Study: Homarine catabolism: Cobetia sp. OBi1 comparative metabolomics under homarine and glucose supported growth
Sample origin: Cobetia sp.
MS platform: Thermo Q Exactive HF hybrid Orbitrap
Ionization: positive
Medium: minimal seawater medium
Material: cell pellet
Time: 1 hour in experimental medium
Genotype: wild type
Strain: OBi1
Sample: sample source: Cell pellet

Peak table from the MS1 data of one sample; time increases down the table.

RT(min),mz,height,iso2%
3.45,150.055,8.1e3,-
3.47,123.081,1.6e4,-
3.47,118.061,8.9e3,-
3.48,125.043,1.1e4,-
3.48,318.191,8.5e3,-
3.48,210.058,8.3e3,-
3.48,85.040,8.1e3,-
3.50,172.091,7.5e4,-
3.50,196.108,1.3e4,-
3.50,423.183,1.1e4,-
3.50,144.928,9.8e3,-
3.50,290.196,8.0e3,-
3.52,154.080,5.7e4,-
3.52,78.956,1.1e4,-
3.52,139.018,8.7e3,-
3.53,170.100,4.1e4,-
3.53,354.051,3.0e4,-
3.53,469.938,1.1e4,-
3.53,117.111,8.6e3,-
3.53,408.368,8.2e3,-
3.53,251.985,7.8e3,-
3.57,152.071,7.3e4,-
3.57,173.094,8.6e3,-
3.58,173.100,5.8e4,-
3.58,134.060,2.1e4,-
3.58,174.107,1.7e4,-
3.58,94.046,1.1e4,-
3.58,114.067,9.5e3,-
3.58,155.090,8.9e3,-
3.58,158.081,8.5e3,-
3.60,128.954,2.8e4,-
3.60,141.066,2.5e4,-
3.60,257.094,2.1e4,-
3.60,253.106,1.9e4,-
3.60,244.191,1.1e4,-
3.60,120.091,8.5e3,-
3.62,547.148,1.4e4,-
3.62,234.185,9.8e3,-
3.62,151.087,7.7e3,-
3.64,111.067,3.4e4,-
3.64,273.095,2.0e4,-
3.64,137.059,1.1e4,-
3.64,199.049,8.7e3,-
3.64,171.186,8.5e3,-
3.64,239.149,7.9e3,-
3.69,350.326,8.1e3,-
3.69,304.175,7.7e3,-
3.71,123.081,1.7e4,-
3.71,120.056,9.1e3,-
3.72,144.066,5.3e4,-
3.72,323.171,2.1e4,-
3.72,126.055,1.8e4,-
3.72,439.102,9.4e3,-
3.72,121.101,8.8e3,-
3.72,99.100,7.7e3,-
3.72,183.169,7.7e3,-
3.74,186.076,7.5e4,-
3.74,298.090,7.4e4,-
3.74,349.197,2.7e4,-
3.74,254.115,1.1e4,-
3.74,227.048,8.3e3,-
3.76,363.176,2.0e4,-
3.76,279.019,1.2e4,-
3.76,552.871,1.1e4,-
3.76,474.894,1.0e4,-
3.76,312.910,9.7e3,-
3.77,314.064,1.1e4,-
3.77,67.042,7.7e3,-
3.79,147.080,7.8e3,-
3.81,338.342,5.4e4,-
3.81,379.171,2.4e4,-
3.81,299.093,1.2e4,-
3.81,136.087,9.9e3,-
3.81,186.185,9.5e3,-
3.82,337.161,1.1e4,-
3.84,193.044,1.4e4,-
3.84,469.938,1.2e4,-
3.84,218.212,9.5e3,-
3.84,134.096,8.7e3,-
3.84,134.081,8.1e3,-
3.86,258.279,1.6e4,-
3.86,180.121,1.1e4,-
3.86,228.232,8.1e3,-
3.87,216.171,3.4e4,-
3.87,164.101,3.0e4,-
3.87,187.144,9.4e3,-
3.87,364.233,8.6e3,-
3.89,315.301,2.7e4,-
3.89,244.264,2.3e4,-
3.89,123.081,1.4e4,-
3.91,139.018,9.8e3,-
3.91,193.095,9.3e3,-
3.93,258.170,1.2e4,-
3.94,123.080,1.3e4,-
3.94,112.112,9.2e3,-
3.94,78.956,8.1e3,-
3.96,482.405,9.8e3,-
3.96,166.059,8.8e3,-
3.96,82.066,8.1e3,-
3.98,294.952,1.5e4,-
3.98,172.097,8.5e3,-
3.98,153.102,8.3e3,-
3.99,226.211,8.8e3,-
3.99,188.128,8.2e3,-
4.01,164.136,8.4e3,-
4.03,357.098,1.1e4,-
4.03,113.046,8.3e3,-
4.03,85.040,8.3e3,-
4.05,272.970,5.0e4,-
4.05,112.051,3.0e4,-
4.05,150.078,2.1e4,-
4.05,288.944,1.4e4,-
4.05,318.028,1.3e4,-
4.06,313.996,5.1e4,-
4.06,117.139,1.0e4,-
4.06,234.185,8.1e3,-
4.06,691.510,7.9e3,-
4.08,368.097,1.3e4,-
4.10,111.067,3.0e4,-
4.10,362.217,8.9e3,-
4.10,153.091,8.2e3,-
4.11,123.081,1.9e4,-
4.13,88.022,2.7e4,-
4.13,226.082,1.5e4,-
4.13,132.965,8.9e3,-
4.15,312.040,1.9e4,-
4.15,721.506,8.6e3,-
4.15,339.088,8.0e3,-
4.16,202.217,1.5e4,-
4.18,182.093,1.1e4,-
4.18,101.060,1.0e4,-
4.20,186.222,8.9e3,-
4.21,291.272,1.3e4,-
4.21,180.102,8.1e3,-
4.21,174.185,7.8e3,-
4.23,139.075,8.7e3,-
4.26,81.045,7.8e4,-
4.26,195.960,1.4e4,-
4.26,101.108,9.9e3,-
4.26,135.047,8.0e3,-
4.28,228.134,1.4e4,-
4.28,493.327,1.2e4,-
4.28,139.095,8.3e3,-
4.30,219.035,2.5e4,-
4.31,150.027,1.0e4,-
4.33,96.056,7.3e4,-
4.33,69.045,4.1e4,-
4.33,110.072,3.7e4,-
4.33,111.067,3.6e4,-
4.33,120.056,3.5e4,-
4.33,245.026,2.5e4,-
4.33,106.065,2.4e4,-
4.33,233.112,1.6e4,-
4.33,312.229,1.4e4,-
4.33,113.046,1.3e4,-
4.33,126.078,1.1e4,-
4.33,135.067,9.9e3,-
4.33,154.050,9.8e3,-
4.33,330.264,9.4e3,-
4.33,346.223,9.4e3,-
4.34,153.102,1.1e4,-
4.34,105.070,1.0e4,-
4.34,199.049,9.5e3,-
4.34,85.040,8.7e3,-
4.34,114.128,8.6e3,-
4.36,220.170,1.4e4,-
4.36,336.327,1.1e4,-
4.36,154.123,1.1e4,-
4.36,121.051,1.0e4,-
4.36,126.128,1.0e4,-
4.36,211.108,9.7e3,-
4.36,158.097,9.0e3,-
4.36,172.087,8.5e3,-
4.36,752.543,8.4e3,-
4.38,123.081,2.0e4,-
4.38,360.181,1.3e4,-
4.38,428.276,1.2e4,-
4.38,244.191,9.7e3,-
4.38,136.112,7.8e3,-
4.39,246.243,3.7e4,-
4.39,318.191,1.1e4,-
4.39,272.258,1.0e4,-
4.39,226.053,9.6e3,-
4.39,228.232,9.4e3,-
4.41,232.119,3.6e4,-
4.41,262.238,1.4e4,-
4.41,384.403,1.3e4,-
4.41,526.431,1.2e4,-
4.41,362.217,1.1e4,-
4.41,239.149,9.3e3,-
4.41,155.107,8.2e3,-
4.42,182.165,6.3e4,-
4.42,241.155,2.9e4,-
4.42,188.858,1.6e4,-
4.42,140.143,1.5e4,-
4.42,230.175,9.8e3,-
4.42,126.103,9.7e3,-
4.42,130.123,8.7e3,-
4.42,229.199,8.5e3,-
4.44,225.207,6.3e4,-
